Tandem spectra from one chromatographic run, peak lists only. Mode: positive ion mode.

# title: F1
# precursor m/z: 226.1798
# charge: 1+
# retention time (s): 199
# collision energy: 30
Peak peak_mz Height
1 64.0717 4917
2 81.0703 5665
3 84.9602 6116
4 89.0599 5651
5 143.9967 7963
6 161.9692 8780
7 163.1475 4813
8 208.8887 4719
9 214.1390 10000
10 214.1523 6681

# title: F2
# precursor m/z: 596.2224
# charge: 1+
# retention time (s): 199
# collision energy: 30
Peak peak_mz Height
1 58.9423 3054
2 60.0814 10000
3 77.8822 3271
4 223.1802 3406
5 280.1450 3098
6 369.1942 2632
7 393.6573 3022
8 399.6759 2859
9 459.2401 3213

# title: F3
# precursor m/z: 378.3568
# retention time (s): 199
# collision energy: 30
Peak peak_mz Height
1 68.0293 8091
2 69.9007 9932
3 89.0601 10000
4 89.9872 8408
5 205.8563 7915
6 245.2901 8521

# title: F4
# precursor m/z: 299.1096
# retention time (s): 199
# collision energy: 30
Peak peak_mz Height
1 64.0714 1928
2 71.0860 3045
3 73.0302 1854
4 118.9450 1893
5 134.0431 2033
6 147.1831 2326
7 215.9712 2199
8 237.1929 1977
9 240.2563 1907
10 281.0500 10000

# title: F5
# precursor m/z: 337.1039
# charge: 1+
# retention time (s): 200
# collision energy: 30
Peak peak_mz Height
1 68.8986 1013
2 215.1684 1046
3 239.1879 1146
4 327.7933 1035
5 337.1036 10000

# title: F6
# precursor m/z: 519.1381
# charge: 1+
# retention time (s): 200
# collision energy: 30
Peak peak_mz Height
1 73.0474 2747
2 91.0577 2561
3 149.0449 2561
4 167.0550 4863
5 170.0644 1060
6 225.0431 844
7 281.0509 2112
8 299.0615 10000
9 344.9753 2247
10 359.0275 800

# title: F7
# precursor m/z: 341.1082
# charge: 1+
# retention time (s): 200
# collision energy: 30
Peak peak_mz Height
1 91.0582 529
2 148.9984 461
3 168.8718 480
4 211.9279 491
5 211.9402 3179
6 211.9540 438
7 281.0508 2148
8 293.7705 504
9 294.9769 486
10 299.0610 10000

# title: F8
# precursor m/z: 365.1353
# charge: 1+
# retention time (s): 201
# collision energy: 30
Peak peak_mz Height
1 62.9230 1333
2 100.8894 1194
3 206.0229 1246
4 244.8911 1213
5 301.1660 1412
6 303.1409 1284
7 348.9321 1267
8 365.1348 10000

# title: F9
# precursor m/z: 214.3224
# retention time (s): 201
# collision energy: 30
Peak peak_mz Height
1 85.9717 3330
2 88.0754 3491
3 110.9186 3210
4 191.0238 10000
5 200.8283 3538

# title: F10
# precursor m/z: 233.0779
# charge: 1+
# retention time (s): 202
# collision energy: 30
Peak peak_mz Height
1 83.8901 2028
2 152.8067 2223
3 189.1020 2410
4 233.0779 10000

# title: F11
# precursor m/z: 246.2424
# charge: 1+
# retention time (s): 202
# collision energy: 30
Peak peak_mz Height
1 107.1313 415
2 112.9808 385
3 125.9858 451
4 188.2080 413
5 188.2222 375
6 228.2307 620
7 246.2422 10000

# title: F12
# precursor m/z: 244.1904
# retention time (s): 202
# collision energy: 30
Peak peak_mz Height
1 66.5025 2559
2 67.3829 2532
3 75.0472 2396
4 110.2332 2385
5 122.5927 2903
6 213.6670 10000
7 213.6805 2717
8 214.3181 6177
9 214.3277 5498
10 214.5215 2578

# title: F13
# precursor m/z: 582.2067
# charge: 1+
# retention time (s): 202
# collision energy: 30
Peak peak_mz Height
1 51.0166 717
2 55.0261 660
3 91.0578 687
4 91.9762 729
5 131.1760 629
6 141.1569 710
7 141.1637 746
8 210.1902 10000
9 285.0108 796
10 355.0697 1516

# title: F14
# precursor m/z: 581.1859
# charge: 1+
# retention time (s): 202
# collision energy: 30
Peak peak_mz Height
1 85.0116 1221
2 137.0083 1237
3 182.1729 1261
4 210.8500 5767
5 210.8626 10000
6 256.9805 1238
7 292.2616 1371
8 322.7044 1338
9 341.0067 1250
10 538.4308 1244

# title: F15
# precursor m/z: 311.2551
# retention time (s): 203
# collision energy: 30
Peak peak_mz Height
1 86.9375 1133
2 188.9695 1306
3 212.2048 2725
4 212.2159 10000
5 239.1031 1298
6 269.9782 2468
7 311.2551 2944

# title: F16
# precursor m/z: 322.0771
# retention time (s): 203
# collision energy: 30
Peak peak_mz Height
1 68.9927 204
2 89.0601 591
3 212.2023 1482
4 212.2165 506
5 212.2522 276
6 229.7875 220
7 281.0503 1508
8 283.0305 380
9 299.0609 10000

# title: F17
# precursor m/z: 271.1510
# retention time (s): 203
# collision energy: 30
Peak peak_mz Height
1 106.0158 1406
2 150.8235 1483
3 159.8943 1339
4 213.8107 9126
5 229.0012 1842
6 229.1050 2288
7 244.9093 1622
8 246.7828 1586
9 271.1511 10000

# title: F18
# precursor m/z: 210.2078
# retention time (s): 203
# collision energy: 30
Peak peak_mz Height
1 146.0294 1810
2 157.1274 1813
3 168.0763 10000
4 192.1017 1970

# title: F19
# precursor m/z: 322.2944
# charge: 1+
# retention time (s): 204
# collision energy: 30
Peak peak_mz Height
1 89.0601 743
2 107.9544 252
3 151.0963 256
4 212.0715 1975
5 281.0500 1295
6 283.0295 393
7 299.0609 10000

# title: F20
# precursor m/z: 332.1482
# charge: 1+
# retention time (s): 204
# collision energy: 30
Peak peak_mz Height
1 55.0524 939
2 91.0544 990
3 99.8815 978
4 149.0595 10000
5 211.0220 3611
6 211.0347 7305
7 259.0932 1061
8 275.2377 906
9 306.9681 929

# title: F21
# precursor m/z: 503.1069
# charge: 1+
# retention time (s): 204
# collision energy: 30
Peak peak_mz Height
1 73.0473 1746
2 91.0578 3269
3 149.0449 2859
4 167.0556 3757
5 239.0943 1895
6 281.0499 1926
7 299.0614 10000
8 305.1371 1234
9 334.9457 1447
10 344.9753 2080

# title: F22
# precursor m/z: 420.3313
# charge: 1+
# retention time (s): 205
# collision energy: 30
Peak peak_mz Height
1 61.9534 620
2 162.1299 670
3 171.1379 4766
4 173.8883 713
5 195.1148 726
6 210.2475 10000
7 239.2994 754
8 245.9289 638
9 278.8179 709
10 393.6883 725

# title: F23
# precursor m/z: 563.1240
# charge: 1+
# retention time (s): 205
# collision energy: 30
Peak peak_mz Height
1 53.0210 10000
2 56.8915 7471
3 62.0369 7627
4 128.9070 7993
5 131.0307 7646
6 133.0858 9932
7 306.1530 7876
8 440.4323 8477
9 442.9280 8496
10 507.0597 9258

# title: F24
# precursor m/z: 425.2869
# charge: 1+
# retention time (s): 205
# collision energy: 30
Peak peak_mz Height
1 89.0600 1453
2 96.9516 1039
3 128.9122 928
4 210.1085 1077
5 212.8828 1383
6 212.8926 6597
7 212.9054 1428
8 385.2631 1032
9 403.0870 953
10 425.2865 10000

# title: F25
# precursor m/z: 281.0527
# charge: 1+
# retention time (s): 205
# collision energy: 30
Peak peak_mz Height
1 58.9976 8564
2 81.0946 8696
3 83.0452 10000
4 111.8735 9302
5 194.0381 8486
6 234.9499 8389
7 256.8542 9917

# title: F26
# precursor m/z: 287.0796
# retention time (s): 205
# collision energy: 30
Peak peak_mz Height
1 177.0668 6387
2 184.0380 1202
3 212.7605 2654
4 212.7737 7109
5 223.0318 1222
6 227.0214 1755
7 268.9778 10000

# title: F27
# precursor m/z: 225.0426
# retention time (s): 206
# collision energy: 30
Peak peak_mz Height
1 59.0768 244
2 192.9809 363
3 201.8977 836
4 207.0320 500
5 223.1827 286
6 225.0423 10000

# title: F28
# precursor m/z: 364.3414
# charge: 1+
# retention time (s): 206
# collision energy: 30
Peak peak_mz Height
1 89.0600 3259
2 126.0596 999
3 151.0961 2170
4 211.9479 10000

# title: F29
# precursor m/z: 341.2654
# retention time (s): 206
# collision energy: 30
Peak peak_mz Height
1 73.0474 306
2 211.9216 394
3 211.9340 1464
4 211.9497 657
5 211.9720 266
6 242.9440 256
7 281.0507 1418
8 296.2946 416
9 299.0609 10000
10 341.2652 1561

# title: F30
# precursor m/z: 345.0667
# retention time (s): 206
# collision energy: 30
Peak peak_mz Height
1 50.9017 1732
2 67.0642 1594
3 172.1408 1483
4 213.0332 1903
5 268.9784 10000
6 285.0082 5254
7 315.8354 1691

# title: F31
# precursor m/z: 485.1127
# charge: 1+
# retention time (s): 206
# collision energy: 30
Peak peak_mz Height
1 56.0544 8955
2 86.9589 9380
3 91.0577 10000
4 94.8554 8296
5 109.9714 9448
6 220.2727 9067

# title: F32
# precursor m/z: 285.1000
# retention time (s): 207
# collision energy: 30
Peak peak_mz Height
1 97.0762 2390
2 189.1019 1659
3 212.7939 2001
4 212.8076 5821
5 212.8197 1209
6 225.0424 3456
7 268.9778 10000
8 270.9564 1088

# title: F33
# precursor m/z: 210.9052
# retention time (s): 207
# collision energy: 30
Peak peak_mz Height
1 93.9552 3145
2 95.9878 3127
3 110.0090 5552
4 128.0191 8467
5 137.8520 3291
6 147.0497 8135
7 149.0596 10000

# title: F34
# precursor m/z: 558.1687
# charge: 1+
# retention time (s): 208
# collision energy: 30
Peak peak_mz Height
1 54.9718 1804
2 78.9143 2064
3 212.8531 10000
4 212.8659 4861
5 220.1116 2576
6 326.3510 2408
7 389.0074 2053
8 389.3540 2217

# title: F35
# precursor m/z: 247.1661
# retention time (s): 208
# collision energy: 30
Peak peak_mz Height
1 64.9779 819
2 74.0550 620
3 80.0687 593
4 124.0868 10000
5 131.1664 685
6 190.7918 651
7 222.2740 621

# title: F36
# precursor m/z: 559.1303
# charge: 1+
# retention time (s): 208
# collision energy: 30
Peak peak_mz Height
1 52.9823 186
2 80.0520 216
3 91.9212 197
4 96.8826 193
5 156.8420 205
6 377.2915 207
7 559.1301 10000

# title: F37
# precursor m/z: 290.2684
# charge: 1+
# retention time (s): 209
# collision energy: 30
Peak peak_mz Height
1 124.1398 646
2 155.2013 515
3 242.2476 1450
4 266.9987 1802
5 290.2681 10000

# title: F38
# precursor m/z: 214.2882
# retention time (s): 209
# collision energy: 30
Peak peak_mz Height
1 105.0442 2839
2 155.9053 2842
3 191.0237 10000
4 210.0759 3347

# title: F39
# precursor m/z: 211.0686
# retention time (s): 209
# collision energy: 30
Peak peak_mz Height
1 84.9936 2556
2 105.0337 4539
3 110.0090 5264
4 128.0193 9966
5 147.0499 5625
6 149.0595 10000

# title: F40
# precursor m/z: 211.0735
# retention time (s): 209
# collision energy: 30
Peak peak_mz Height
1 110.0090 2959
2 110.8734 2207
3 120.9321 2258
4 123.8349 2422
5 128.0193 10000
6 146.0301 2695
7 147.0503 3906
8 149.0594 8096
9 151.0354 2646

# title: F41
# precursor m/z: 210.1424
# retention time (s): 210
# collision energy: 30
Peak peak_mz Height
1 75.1071 1735
2 75.9617 1909
3 158.8970 1547
4 168.0763 10000
5 169.0453 1729
6 192.1017 1802
7 193.1335 2202

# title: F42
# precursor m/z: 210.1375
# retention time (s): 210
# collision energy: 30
Peak peak_mz Height
1 86.9441 1915
2 146.0297 2109
3 151.0393 1672
4 155.9439 1698
5 168.0764 10000
6 193.1333 2488

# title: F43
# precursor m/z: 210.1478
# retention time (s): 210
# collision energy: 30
Peak peak_mz Height
1 87.1223 1345
2 88.9368 1597
3 140.9192 1523
4 146.0291 1852
5 168.0764 10000
6 193.1338 1901

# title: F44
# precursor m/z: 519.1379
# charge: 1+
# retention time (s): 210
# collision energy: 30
Peak peak_mz Height
1 73.0472 2067
2 91.0576 2380
3 149.0445 2705
4 167.0550 4639
5 225.0423 393
6 239.0946 967
7 281.0503 1689
8 299.0609 10000
9 344.9754 2335
10 359.0277 760

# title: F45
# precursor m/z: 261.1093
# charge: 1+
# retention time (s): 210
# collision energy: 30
Peak peak_mz Height
1 62.9823 647
2 82.0818 518
3 131.1570 452
4 211.9995 4272
5 231.7828 530
6 243.0971 512
7 261.1091 10000

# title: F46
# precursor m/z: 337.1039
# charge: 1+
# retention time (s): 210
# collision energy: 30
Peak peak_mz Height
1 82.0963 1344
2 148.1246 1276
3 172.8915 1199
4 182.8086 1149
5 211.9884 8345
6 212.0029 2524
7 337.1037 10000

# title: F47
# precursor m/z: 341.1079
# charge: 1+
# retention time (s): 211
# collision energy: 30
Peak peak_mz Height
1 210.2292 2310
2 281.0505 1791
3 299.0609 10000

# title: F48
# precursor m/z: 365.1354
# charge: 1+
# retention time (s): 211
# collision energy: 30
Peak peak_mz Height
1 97.0471 1377
2 103.9213 1472
3 129.8797 1503
4 283.2844 1499
5 321.2086 1737
6 365.1353 10000

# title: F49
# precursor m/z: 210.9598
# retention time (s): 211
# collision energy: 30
Peak peak_mz Height
1 56.0851 2834
2 104.0573 2720
3 128.0193 7261
4 134.8190 2664
5 147.0498 4443
6 149.0595 10000
7 151.0606 2961
8 155.0779 2898
9 181.9253 2881
10 196.8071 3042

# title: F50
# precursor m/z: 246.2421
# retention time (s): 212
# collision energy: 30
Peak peak_mz Height
1 57.0258 536
2 62.9232 525
3 84.9601 748
4 87.9958 492
5 246.2423 10000

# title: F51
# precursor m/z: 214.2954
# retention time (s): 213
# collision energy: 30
Peak peak_mz Height
1 86.0354 2993
2 95.0860 3262
3 119.0483 3196
4 124.9658 3167
5 191.0237 10000

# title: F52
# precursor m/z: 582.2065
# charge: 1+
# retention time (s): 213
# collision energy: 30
Peak peak_mz Height
1 61.9765 1422
2 73.0472 1880
3 184.0499 1387
4 210.1842 9497
5 210.1972 10000
6 210.2054 3403
7 223.0632 1823
8 355.0687 1969
9 378.1047 1311
10 382.3357 1310

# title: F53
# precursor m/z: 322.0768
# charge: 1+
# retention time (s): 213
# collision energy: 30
Peak peak_mz Height
1 89.0599 234
2 212.0184 622
3 281.0504 1525
4 283.0294 269
5 299.0609 10000
6 322.0769 240

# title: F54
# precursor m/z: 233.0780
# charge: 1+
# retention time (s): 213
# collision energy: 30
Peak peak_mz Height
1 105.9857 696
2 137.1213 716
3 210.0932 2803
4 210.1022 10000
5 210.1174 2725
6 210.1395 676
7 233.0780 2223

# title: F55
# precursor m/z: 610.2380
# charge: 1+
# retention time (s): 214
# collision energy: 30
Peak peak_mz Height
1 74.0607 1932
2 74.0969 3838
3 88.9268 685
4 210.0737 1104
5 210.0952 10000
6 210.1083 2058
7 210.1182 762
8 210.1289 710
9 230.0872 663
10 602.2538 704

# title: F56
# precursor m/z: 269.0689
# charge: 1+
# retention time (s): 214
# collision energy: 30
Peak peak_mz Height
1 184.0996 1161
2 187.9015 1739
3 209.0109 887
4 213.1045 937
5 213.1162 4857
6 213.1300 1374
7 227.0215 10000
8 227.0398 1951
9 229.0011 2729
10 259.0217 921

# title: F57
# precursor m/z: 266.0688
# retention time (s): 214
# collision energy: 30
Peak peak_mz Height
1 95.0641 790
2 144.8747 673
3 179.1955 740
4 220.9877 676
5 225.0424 10000
6 225.0606 1569
7 227.0217 2532
8 227.0389 3088
9 229.0005 1129
10 229.0190 712

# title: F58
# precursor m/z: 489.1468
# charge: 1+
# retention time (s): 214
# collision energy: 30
Peak peak_mz Height
1 57.9619 3489
2 64.9777 4070
3 91.0578 4685
4 155.8644 4036
5 296.1826 4028
6 337.8041 4543
7 359.0278 10000
8 439.5097 4773
9 480.5373 4192

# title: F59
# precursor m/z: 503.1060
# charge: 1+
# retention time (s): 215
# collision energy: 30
Peak peak_mz Height
1 73.0473 1841
2 91.0577 3186
3 149.0446 2798
4 167.0552 6958
5 211.0343 5820
6 239.0942 1427
7 281.0506 1766
8 299.0609 10000
9 344.9756 2615
10 359.0268 1476

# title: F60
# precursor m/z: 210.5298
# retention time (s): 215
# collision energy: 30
Peak peak_mz Height
1 53.9057 3572
2 86.8974 3689
3 128.0193 4998
4 168.0549 3364
5 168.0768 10000

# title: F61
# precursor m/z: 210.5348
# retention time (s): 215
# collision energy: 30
Peak peak_mz Height
1 91.8780 2235
2 111.0870 2100
3 128.0191 4019
4 162.1802 2705
5 168.0768 10000

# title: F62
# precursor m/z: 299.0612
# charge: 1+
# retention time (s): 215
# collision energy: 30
Peak peak_mz Height
1 58.9884 101
2 110.0248 87
3 111.8941 101
4 236.1498 104
5 281.0508 1337
6 283.0299 310
7 283.0478 212
8 285.0268 173
9 299.0610 10000

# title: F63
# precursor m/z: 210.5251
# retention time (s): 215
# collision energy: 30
Peak peak_mz Height
1 87.9319 3125
2 96.0716 2917
3 114.0902 3206
4 128.0191 3142
5 147.0502 2695
6 149.0598 3726
7 150.9896 2556
8 168.0764 10000

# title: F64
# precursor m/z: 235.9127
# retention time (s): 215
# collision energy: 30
Peak peak_mz Height
1 72.9989 713
2 110.0213 716
3 150.0919 621
4 153.8597 807
5 189.8806 4041
6 210.2518 10000
7 210.2638 1498
8 212.8968 7202
9 219.8069 801
10 235.9130 940

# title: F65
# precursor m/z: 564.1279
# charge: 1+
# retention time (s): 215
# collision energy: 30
Peak peak_mz Height
1 63.0477 3430
2 89.0601 3606
3 91.0541 3210
4 115.8661 3633
5 245.1636 3347
6 346.3905 3459
7 363.3388 3264
8 402.3419 3289
9 468.0847 3096
10 564.1271 10000

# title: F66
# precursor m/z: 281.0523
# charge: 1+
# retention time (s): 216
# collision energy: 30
Peak peak_mz Height
1 58.9272 818
2 137.8824 859
3 151.1110 703
4 151.1191 792
5 211.0646 10000

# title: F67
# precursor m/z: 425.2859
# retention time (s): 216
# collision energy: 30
Peak peak_mz Height
1 58.0690 1108
2 89.0599 1282
3 132.9189 974
4 133.0859 1649
5 151.1318 1032
6 237.2937 1086
7 299.2566 1098
8 425.2857 10000

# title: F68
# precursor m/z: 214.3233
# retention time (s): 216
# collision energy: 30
Peak peak_mz Height
1 88.9338 3248
2 191.0236 10000
3 192.9474 3664

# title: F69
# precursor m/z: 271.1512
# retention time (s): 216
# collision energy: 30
Peak peak_mz Height
1 128.1391 2180
2 148.9847 2116
3 213.0681 4625
4 213.0822 10000
5 229.0013 4969
6 229.0185 2976
7 229.1046 2125
8 245.8215 2040
9 271.1517 9611

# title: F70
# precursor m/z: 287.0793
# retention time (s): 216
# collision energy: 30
Peak peak_mz Height
1 55.0211 775
2 167.0384 733
3 177.0672 2600
4 200.8342 858
5 212.7589 1316
6 212.7719 4421
7 227.0217 3525
8 229.0012 1163
9 268.9778 10000
10 270.9749 2131

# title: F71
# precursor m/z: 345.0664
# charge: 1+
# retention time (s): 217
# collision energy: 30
Peak peak_mz Height
1 71.9727 1323
2 75.9853 1351
3 117.0402 1626
4 124.8525 1421
5 214.0971 8018
6 216.2016 1938
7 266.8778 1305
8 268.9778 10000
9 285.0095 5034
10 323.0403 1732

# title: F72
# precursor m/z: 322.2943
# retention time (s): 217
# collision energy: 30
Peak peak_mz Height
1 89.0601 232
2 281.0505 1763
3 283.0295 462
4 299.0610 10000

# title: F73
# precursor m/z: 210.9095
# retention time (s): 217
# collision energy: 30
Peak peak_mz Height
1 89.0594 2664
2 105.0338 3020
3 128.0192 10000
4 147.0501 3792
5 149.0597 8765

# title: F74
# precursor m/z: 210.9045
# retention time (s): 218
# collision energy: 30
Peak peak_mz Height
1 61.9474 2983
2 82.0650 2739
3 110.0086 4556
4 121.9754 2708
5 128.0194 10000
6 142.0630 2771
7 147.0499 7373
8 149.0598 9751

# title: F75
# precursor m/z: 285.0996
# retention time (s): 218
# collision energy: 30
Peak peak_mz Height
1 61.0446 532
2 97.0763 1361
3 146.0198 502
4 189.1019 620
5 210.2106 525
6 225.0428 1672
7 227.0217 651
8 266.9974 564
9 268.9776 10000
10 270.9568 1286

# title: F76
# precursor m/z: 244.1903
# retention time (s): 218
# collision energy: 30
Peak peak_mz Height
1 65.9315 1973
2 73.9037 1848
3 100.9641 1949
4 139.0489 2070
5 152.0474 2456
6 163.1483 2086
7 174.1508 2268
8 212.8431 4587
9 212.8552 10000
10 222.0502 2042

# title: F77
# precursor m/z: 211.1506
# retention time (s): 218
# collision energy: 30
Peak peak_mz Height
1 65.0884 1725
2 105.0336 2319
3 110.0089 2040
4 128.0190 10000
5 135.0371 1987
6 140.0127 1676
7 147.0499 5068
8 149.0596 5513
9 165.0602 1805

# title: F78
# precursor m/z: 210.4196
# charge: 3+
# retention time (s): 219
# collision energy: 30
Peak peak_mz Height
1 92.0697 2314
2 123.9483 1980
3 146.0290 2729
4 161.7520 2695
5 168.0763 10000
6 206.2701 2091
7 214.6224 7339
8 302.5519 2397
9 302.5700 2251
10 395.8058 2181

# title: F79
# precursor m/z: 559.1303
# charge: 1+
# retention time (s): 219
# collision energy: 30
Peak peak_mz Height
1 51.9755 282
2 196.1943 288
3 238.2995 252
4 306.7927 275
5 349.0009 276
6 463.8783 265
7 480.7796 290
8 559.1299 10000

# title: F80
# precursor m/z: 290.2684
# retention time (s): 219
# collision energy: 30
Peak peak_mz Height
1 55.9962 496
2 75.9377 496
3 77.1014 664
4 115.0884 512
5 122.0810 662
6 190.2014 532
7 210.0608 10000
8 242.2475 2478
9 266.9980 1403
10 290.2678 8052

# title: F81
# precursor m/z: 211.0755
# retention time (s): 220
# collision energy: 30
Peak peak_mz Height
1 105.0033 3291
2 105.0338 4038
3 110.0086 3052
4 115.0282 2324
5 128.0190 10000
6 133.0904 2288
7 143.9495 2472
8 147.0497 3899
9 149.0593 9683
10 169.0342 2605

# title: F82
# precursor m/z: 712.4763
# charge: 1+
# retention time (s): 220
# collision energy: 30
Peak peak_mz Height
1 77.0723 830
2 184.0728 10000
3 189.9937 944
4 230.2176 893
5 427.3790 1036
6 600.6286 1194
7 673.0657 1199

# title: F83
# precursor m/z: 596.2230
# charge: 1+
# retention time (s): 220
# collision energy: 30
Peak peak_mz Height
1 60.0814 10000
2 89.0650 880
3 160.8190 989
4 162.8932 1050
5 202.7988 984
6 219.1004 1019
7 264.9406 967
8 326.0071 937
9 541.2130 956
10 581.3803 994

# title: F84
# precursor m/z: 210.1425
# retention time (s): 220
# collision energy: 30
Peak peak_mz Height
1 61.0422 1475
2 67.9666 1447
3 67.9890 1498
4 168.0766 10000

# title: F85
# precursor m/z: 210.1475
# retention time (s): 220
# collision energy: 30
Peak peak_mz Height
1 57.9061 1688
2 59.0497 1562
3 168.0766 10000
4 168.9121 1798
5 193.9583 2004
6 210.1481 1979

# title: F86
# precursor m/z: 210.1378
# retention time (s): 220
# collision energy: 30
Peak peak_mz Height
1 116.9930 1098
2 146.0294 1131
3 168.0689 1545
4 168.0763 10000
5 171.0377 1107
6 175.1827 1024

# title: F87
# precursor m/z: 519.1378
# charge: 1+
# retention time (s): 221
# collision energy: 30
Peak peak_mz Height
1 73.0473 2445
2 91.0577 2350
3 149.0445 2612
4 167.0551 4644
5 211.9972 1206
6 212.0104 1407
7 281.0500 2041
8 299.0609 10000
9 344.9761 2382
10 359.0278 1178

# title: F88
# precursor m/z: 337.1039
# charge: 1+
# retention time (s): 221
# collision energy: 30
Peak peak_mz Height
1 60.0393 1205
2 84.9390 1231
3 114.9757 1224
4 171.0630 1149
5 176.0275 1196
6 327.8253 1256
7 337.1036 10000

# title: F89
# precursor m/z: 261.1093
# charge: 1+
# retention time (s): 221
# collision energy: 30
Peak peak_mz Height
1 50.0500 379
2 114.1465 452
3 133.1456 416
4 228.8490 511
5 261.1093 10000

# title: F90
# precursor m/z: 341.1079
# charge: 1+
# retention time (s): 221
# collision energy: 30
Peak peak_mz Height
1 57.0656 270
2 73.0473 286
3 94.0046 245
4 122.9056 239
5 169.2157 270
6 210.0866 1891
7 210.0994 2168
8 277.9018 236
9 281.0501 1642
10 299.0610 10000

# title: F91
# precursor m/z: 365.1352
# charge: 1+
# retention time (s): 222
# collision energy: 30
Peak peak_mz Height
1 62.9166 1677
2 73.0652 1650
3 93.8741 1705
4 120.9062 2057
5 147.8778 1708
6 213.9418 5962
7 213.9543 3398
8 219.2510 1859
9 318.1285 1917
10 365.1338 10000

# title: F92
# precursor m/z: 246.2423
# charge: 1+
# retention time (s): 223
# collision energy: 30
Peak peak_mz Height
1 84.9601 983
2 107.1349 450
3 128.9602 456
4 246.2421 10000

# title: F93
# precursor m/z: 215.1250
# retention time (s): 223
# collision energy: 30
Peak peak_mz Height
1 93.9107 737
2 129.9853 751
3 131.0412 787
4 161.8927 786
5 191.1264 844
6 215.1250 10000

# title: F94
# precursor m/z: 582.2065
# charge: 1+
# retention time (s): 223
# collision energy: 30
Peak peak_mz Height
1 73.0474 695
2 210.1924 10000
3 264.8856 559
4 353.1451 586
5 355.0697 714
6 385.4164 757
7 413.8315 625
8 502.8100 724
9 532.2466 655

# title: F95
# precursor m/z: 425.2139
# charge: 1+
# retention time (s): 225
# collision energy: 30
Peak peak_mz Height
1 77.9051 1741
2 85.9528 1713
3 134.0899 1635
4 145.9913 1533
5 152.0754 1524
6 211.0430 5183
7 211.0606 10000
8 211.0885 2048
9 223.9395 1815
10 246.0576 1664

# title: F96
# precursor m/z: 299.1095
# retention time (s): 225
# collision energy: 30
Peak peak_mz Height
1 50.0714 4951
2 60.0758 4213
3 80.0768 4041
4 111.0917 5093
5 140.8737 4460
6 281.0501 10000
7 299.1104 8616

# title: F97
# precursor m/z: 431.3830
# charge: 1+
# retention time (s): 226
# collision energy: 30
Peak peak_mz Height
1 74.0972 2566
2 103.9634 2852
3 210.9923 9048
4 211.0123 10000
5 211.0452 2676
6 267.1373 2710
7 339.1160 2891
8 339.1658 3149
9 368.2101 2534

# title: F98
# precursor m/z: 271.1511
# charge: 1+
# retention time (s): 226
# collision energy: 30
Peak peak_mz Height
1 103.9485 983
2 105.8934 927
3 179.8202 878
4 211.0578 5166
5 211.0707 4724
6 211.0937 1117
7 229.1043 2009
8 239.0238 960
9 265.7044 867
10 271.1511 10000

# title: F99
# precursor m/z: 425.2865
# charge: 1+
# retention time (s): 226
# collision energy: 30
Peak peak_mz Height
1 89.0601 1427
2 165.1525 766
3 193.2449 961
4 213.8972 4609
5 253.8485 905
6 379.9141 793
7 425.2859 10000

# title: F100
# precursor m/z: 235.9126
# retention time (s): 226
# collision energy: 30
Peak peak_mz Height
1 153.8595 1449
2 155.0852 1426
3 173.0795 1559
4 189.8806 5845
5 190.1284 1544
6 212.1365 10000
7 212.1491 3843
8 212.8964 8403
9 215.1839 1548
10 226.2149 1804

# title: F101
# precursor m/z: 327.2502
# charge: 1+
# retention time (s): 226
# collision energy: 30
Peak peak_mz Height
1 56.0616 1517
2 81.9179 1409
3 89.0600 4585
4 107.9054 1389
5 133.0856 3682
6 162.8391 1553
7 212.1187 1810
8 212.1333 2673
9 212.1356 3191
10 327.2492 10000

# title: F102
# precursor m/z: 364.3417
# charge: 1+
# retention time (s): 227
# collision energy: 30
Peak peak_mz Height
1 62.0710 2573
2 71.9461 2659
3 89.0600 5586
4 151.0963 5693
5 155.0156 2424
6 213.1625 10000
7 213.1748 6436
8 275.7258 2991
9 336.3462 2854

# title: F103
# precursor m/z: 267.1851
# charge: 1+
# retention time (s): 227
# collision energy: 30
Peak peak_mz Height
1 98.9845 3015
2 117.1542 1702
3 128.9602 1395
4 145.1051 1486
5 161.9971 2151
6 183.0917 4700
7 185.9035 3379
8 219.0551 1831
9 267.1844 10000

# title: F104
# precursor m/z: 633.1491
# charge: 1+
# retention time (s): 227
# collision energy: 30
Peak peak_mz Height
1 138.8273 2124
2 199.1344 2976
3 211.9225 10000
4 211.9351 8486
5 466.2134 2213
6 487.8934 2220
7 509.3953 2118
8 546.5826 2471
9 567.1659 2703
10 585.8685 2776

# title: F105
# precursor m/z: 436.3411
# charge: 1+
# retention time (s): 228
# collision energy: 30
Peak peak_mz Height
1 149.0233 2092
2 208.0042 1627
3 213.8093 10000
4 246.9383 1825

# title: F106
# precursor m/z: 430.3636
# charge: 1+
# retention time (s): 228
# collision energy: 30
Peak peak_mz Height
1 54.9292 5757
2 68.9362 4443
3 95.0182 4585
4 311.2940 10000

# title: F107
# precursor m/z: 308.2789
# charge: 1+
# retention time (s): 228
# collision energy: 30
Peak peak_mz Height
1 58.9875 3762
2 61.9751 3757
3 67.0975 3845
4 89.0599 9419
5 90.1158 3889
6 91.0273 3669
7 151.0965 4131
8 285.0090 10000

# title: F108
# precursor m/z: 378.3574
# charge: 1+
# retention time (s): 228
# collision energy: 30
Peak peak_mz Height
1 75.1034 3733
2 136.0639 3418
3 161.9145 3757
4 305.3204 4104
5 337.1039 10000
6 349.0121 3867
7 352.4185 3320

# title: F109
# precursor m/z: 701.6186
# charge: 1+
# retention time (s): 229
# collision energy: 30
Peak peak_mz Height
1 60.0579 2482
2 64.0755 2415
3 69.0167 2822
4 89.9349 2605
5 118.9289 2568
6 123.8735 2886
7 384.3250 10000
8 423.4617 2742
9 517.9546 3066
10 600.8569 3347

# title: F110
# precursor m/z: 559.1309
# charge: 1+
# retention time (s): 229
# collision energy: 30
Peak peak_mz Height
1 53.9826 760
2 54.0428 872
3 107.9012 845
4 170.9079 888
5 335.2568 934
6 401.1653 992
7 541.7142 902
8 559.1304 10000

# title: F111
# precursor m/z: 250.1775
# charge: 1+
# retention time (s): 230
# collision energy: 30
Peak peak_mz Height
1 50.0230 4724
2 72.0859 4595
3 101.0600 4187
4 109.0989 4546
5 124.1157 4241
6 161.9148 6348
7 250.1765 10000

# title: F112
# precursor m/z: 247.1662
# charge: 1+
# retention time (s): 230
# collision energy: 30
Peak peak_mz Height
1 124.0868 10000
2 138.1012 828
3 141.0644 662
4 211.9396 1190
5 211.9484 3865
6 211.9617 2301
7 226.9815 630

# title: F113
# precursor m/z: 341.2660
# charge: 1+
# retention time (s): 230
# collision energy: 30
Peak peak_mz Height
1 213.0269 10000
2 278.0050 1826
3 281.0514 2710
4 299.0611 5928
5 341.2663 6528

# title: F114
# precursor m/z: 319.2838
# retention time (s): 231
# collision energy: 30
Peak peak_mz Height
1 74.9193 2607
2 80.0117 2808
3 89.0600 10000
4 92.8961 2847
5 111.0510 2549
6 122.0933 2913
7 212.2397 3818
8 304.2039 2766
9 308.1611 2566
10 311.8245 2500

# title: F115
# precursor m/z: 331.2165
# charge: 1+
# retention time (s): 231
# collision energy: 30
Peak peak_mz Height
1 57.0861 1184
2 62.8960 1183
3 110.9456 1179
4 160.8810 984
5 161.9521 1243
6 207.2526 1080
7 216.2355 1118
8 228.0503 1112
9 331.2156 10000

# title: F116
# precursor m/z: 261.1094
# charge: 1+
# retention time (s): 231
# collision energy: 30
Peak peak_mz Height
1 57.9121 358
2 62.9823 402
3 192.9398 496
4 238.9913 411
5 261.1093 10000

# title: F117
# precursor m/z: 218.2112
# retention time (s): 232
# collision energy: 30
Peak peak_mz Height
1 59.0770 847
2 89.1208 995
3 218.2110 10000

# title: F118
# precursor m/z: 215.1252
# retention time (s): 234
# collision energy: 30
Peak peak_mz Height
1 81.9208 615
2 84.0050 699
3 110.0955 674
4 215.1251 10000

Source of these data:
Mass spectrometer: Thermo Q Exactive HF-X Orbitrap
Method: reversed phase C30, polarity switching
Run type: pooled QC
Sample: chromatography: Reversed phase; Thermo Accucore C30 (150 x 2.1 mm, 2.6 µm); sample source: Plasma VLDL Fraction; material: Blood (plasma)
Dataset: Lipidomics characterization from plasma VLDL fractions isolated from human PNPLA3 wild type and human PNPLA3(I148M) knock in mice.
